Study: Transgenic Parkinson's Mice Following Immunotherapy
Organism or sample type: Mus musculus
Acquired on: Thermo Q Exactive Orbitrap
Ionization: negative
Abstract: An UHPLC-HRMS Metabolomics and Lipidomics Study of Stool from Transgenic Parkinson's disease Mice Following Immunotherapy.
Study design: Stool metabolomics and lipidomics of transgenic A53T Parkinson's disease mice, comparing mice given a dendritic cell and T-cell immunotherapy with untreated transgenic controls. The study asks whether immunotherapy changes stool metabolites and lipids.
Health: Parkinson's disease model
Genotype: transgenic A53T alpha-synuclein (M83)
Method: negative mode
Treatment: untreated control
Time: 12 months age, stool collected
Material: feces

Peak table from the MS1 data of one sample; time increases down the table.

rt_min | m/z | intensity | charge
0.49 | 310.781 | 3.4e4 | -
0.49 | 221.155 | 3.1e4 | -
0.49 | 572.853 | 2.6e4 | -
0.49 | 794.866 | 2.4e4 | -
0.49 | 520.869 | 5.8e4 | -
0.49 | 457.281 | 5.3e4 | -
0.49 | 546.839 | 5.2e4 | -
0.49 | 394.869 | 4.5e4 | -
0.49 | 459.312 | 3.7e4 | -
0.49 | 500.339 | 3.2e4 | -
0.49 | 484.833 | 2.7e4 | -
0.49 | 434.292 | 2.3e4 | -
0.49 | 606.814 | 2.3e4 | -
0.49 | 312.778 | 2.1e4 | -
0.50 | 384.863 | 6.6e4 | -
0.50 | 474.331 | 5.5e4 | -
0.50 | 242.852 | 4.9e4 | -
0.50 | 475.344 | 4.8e4 | -
0.50 | 763.055 | 3.6e4 | -
0.50 | 522.834 | 3.5e4 | -
0.50 | 234.762 | 3.5e4 | -
0.50 | 452.777 | 3.2e4 | -
0.50 | 374.834 | 3.0e4 | -
0.50 | 648.780 | 2.9e4 | -
0.50 | 727.800 | 2.8e4 | -
0.50 | 466.302 | 2.7e4 | -
0.50 | 394.925 | 2.7e4 | -
0.50 | 236.863 | 2.6e4 | -
0.50 | 419.292 | 1.9e4 | -
0.51 | 943.125 | 5.6e4 | 1
0.51 | 479.869 | 4.8e4 | -
0.51 | 716.790 | 3.5e4 | -
0.51 | 744.785 | 2.9e4 | -
0.51 | 808.835 | 2.7e4 | -
0.51 | 535.200 | 2.3e4 | -
0.51 | 1081.115 | 2.1e4 | -
0.51 | 941.110 | 2.0e4 | -
0.51 | 320.886 | 1.7e4 | -
0.51 | 232.764 | 4.9e4 | -
0.51 | 732.833 | 4.1e4 | -
0.51 | 482.834 | 3.5e4 | -
0.51 | 535.291 | 3.3e4 | -
0.51 | 945.141 | 3.1e4 | -
0.51 | 426.923 | 2.7e4 | -
0.51 | 731.118 | 2.7e4 | -
0.51 | 514.820 | 2.1e4 | -
0.51 | 334.211 | 1.9e4 | -
0.51 | 684.814 | 1.7e4 | -
0.52 | 312.226 | 5.5e4 | -
0.52 | 248.922 | 5.3e4 | -
0.52 | 818.790 | 5.0e4 | -
0.52 | 591.822 | 4.6e4 | -
0.52 | 504.937 | 4.4e4 | -
0.52 | 532.789 | 3.8e4 | -
0.52 | 880.760 | 3.7e4 | -
0.52 | 248.994 | 3.7e4 | -
0.52 | 630.859 | 3.6e4 | -
0.52 | 604.800 | 2.6e4 | -
0.52 | 308.783 | 2.4e4 | -
0.52 | 875.065 | 2.2e4 | -
0.53 | 283.192 | 6.7e4 | -
0.53 | 435.201 | 6.0e4 | -
0.53 | 658.891 | 5.5e4 | -
0.53 | 870.804 | 5.4e4 | -
0.53 | 405.883 | 5.1e4 | -
0.53 | 343.285 | 4.6e4 | -
0.53 | 733.832 | 4.3e4 | -
0.53 | 520.800 | 4.0e4 | -
0.53 | 502.798 | 3.5e4 | -
0.53 | 607.813 | 2.7e4 | -
0.53 | 1073.082 | 2.7e4 | -
0.53 | 807.150 | 2.6e4 | -
0.53 | 937.108 | 2.4e4 | -
0.53 | 838.788 | 2.3e4 | -
0.53 | 339.881 | 2.2e4 | -
0.53 | 297.171 | 2.2e4 | -
0.53 | 401.281 | 2.1e4 | -
0.53 | 742.823 | 2.1e4 | -
0.53 | 1064.812 | 1.9e4 | -
0.53 | 522.798 | 1.6e4 | -
0.53 | 359.224 | 1.5e4 | -
0.53 | 436.307 | 5.9e4 | -
0.53 | 206.916 | 4.4e4 | -
0.53 | 507.342 | 4.4e4 | -
0.53 | 1079.100 | 4.3e4 | 1
0.53 | 222.887 | 4.3e4 | -
0.53 | 256.192 | 3.7e4 | -
0.53 | 722.805 | 3.6e4 | -
0.53 | 953.081 | 3.5e4 | -
0.53 | 812.772 | 3.4e4 | -
0.53 | 439.354 | 3.3e4 | -
0.53 | 495.297 | 2.6e4 | -
0.53 | 361.239 | 2.4e4 | -
0.53 | 740.774 | 2.2e4 | -
0.53 | 469.296 | 1.7e4 | -
0.54 | 522.761 | 6.3e4 | -
0.54 | 459.297 | 4.3e4 | -
0.54 | 341.270 | 3.0e4 | -
0.54 | 702.813 | 3.0e4 | -
0.54 | 458.336 | 1.5e4 | -
0.54 | 315.877 | 6.5e4 | -
0.54 | 455.849 | 5.9e4 | -
0.54 | 512.806 | 5.1e4 | -
0.54 | 654.862 | 5.0e4 | -
0.54 | 587.827 | 4.2e4 | -
0.54 | 646.785 | 4.0e4 | -
0.54 | 860.776 | 3.1e4 | -
0.54 | 597.783 | 2.9e4 | -
0.54 | 626.334 | 2.7e4 | -
0.54 | 518.802 | 2.6e4 | -
0.54 | 531.795 | 2.1e4 | -
0.54 | 854.759 | 2.0e4 | -
0.55 | 864.787 | 6.0e4 | -
0.55 | 736.790 | 4.4e4 | -
0.55 | 265.148 | 4.2e4 | -
0.55 | 718.784 | 3.8e4 | -
0.55 | 790.836 | 3.1e4 | -
0.55 | 596.784 | 2.8e4 | -
0.55 | 610.811 | 2.6e4 | -
0.55 | 226.967 | 1.9e4 | -
0.55 | 602.813 | 1.6e4 | -
0.56 | 732.794 | 6.7e4 | -
0.56 | 457.332 | 4.6e4 | -
0.56 | 249.001 | 4.0e4 | -
0.56 | 832.770 | 3.3e4 | -
0.56 | 723.803 | 3.2e4 | -
0.56 | 530.991 | 3.0e4 | -
0.56 | 394.972 | 2.5e4 | -
0.56 | 812.808 | 2.4e4 | -
0.56 | 678.798 | 2.4e4 | -
0.56 | 385.012 | 2.4e4 | -
0.56 | 948.746 | 2.3e4 | -
0.56 | 1074.767 | 2.0e4 | -
0.56 | 937.798 | 2.0e4 | -
0.56 | 265.181 | 1.7e4 | -
0.56 | 472.869 | 1.6e4 | -
0.56 | 677.844 | 4.3e4 | -
0.56 | 345.211 | 4.1e4 | -
0.57 | 669.843 | 6.2e4 | -
0.57 | 968.744 | 3.4e4 | -
0.57 | 530.755 | 2.9e4 | -
0.57 | 848.813 | 2.6e4 | -
0.57 | 449.292 | 2.6e4 | -
0.57 | 1068.748 | 2.3e4 | -
0.57 | 795.803 | 2.2e4 | -
0.57 | 521.285 | 2.2e4 | -
0.57 | 641.465 | 2.0e4 | -
0.57 | 814.806 | 1.7e4 | -
0.57 | 509.313 | 1.7e4 | -
0.57 | 719.860 | 1.6e4 | -
0.58 | 582.808 | 6.4e4 | -
0.58 | 297.153 | 5.7e4 | -
0.58 | 481.294 | 4.1e4 | -
0.58 | 675.800 | 3.3e4 | -
0.58 | 586.903 | 2.3e4 | -
0.58 | 850.741 | 2.0e4 | -
0.58 | 267.197 | 1.8e4 | -
0.58 | 472.834 | 1.6e4 | -
0.58 | 457.296 | 1.4e4 | -
0.58 | 366.931 | 5.9e4 | -
0.58 | 659.827 | 4.0e4 | -
0.58 | 248.917 | 3.1e4 | -
0.58 | 522.326 | 2.0e4 | -
0.59 | 246.965 | 3.8e4 | -
0.59 | 470.872 | 3.0e4 | -
0.59 | 682.885 | 2.8e4 | -
0.59 | 334.898 | 2.3e4 | -
0.59 | 514.933 | 2.3e4 | -
0.59 | 546.909 | 2.1e4 | -
0.59 | 617.851 | 1.9e4 | -
0.59 | 685.840 | 6.5e4 | -
0.59 | 392.930 | 4.9e4 | -
0.59 | 923.822 | 4.3e4 | -
0.59 | 815.798 | 4.2e4 | -
0.59 | 541.869 | 3.4e4 | -
0.59 | 1088.748 | 3.1e4 | -
0.59 | 936.798 | 2.6e4 | -
0.59 | 636.889 | 2.4e4 | -
0.59 | 628.874 | 2.3e4 | -
0.59 | 1194.770 | 2.2e4 | -
0.59 | 462.912 | 2.0e4 | -
0.59 | 990.806 | 2.0e4 | -
0.59 | 384.826 | 1.8e4 | -
0.59 | 764.850 | 1.6e4 | -
0.59 | 281.906 | 1.6e4 | -
0.60 | 489.871 | 6.2e4 | -
0.60 | 549.864 | 4.3e4 | -
0.60 | 490.354 | 3.9e4 | -
0.60 | 754.262 | 3.5e4 | -
0.60 | 293.212 | 3.3e4 | -
0.60 | 701.811 | 2.8e4 | -
0.60 | 347.223 | 2.6e4 | -
0.60 | 259.854 | 2.6e4 | -
0.60 | 951.772 | 2.5e4 | -
0.60 | 469.853 | 2.5e4 | -
0.60 | 822.816 | 2.3e4 | -
0.60 | 676.246 | 2.0e4 | -
0.60 | 1094.766 | 1.9e4 | -
0.60 | 511.900 | 1.9e4 | -
0.60 | 813.804 | 1.8e4 | -
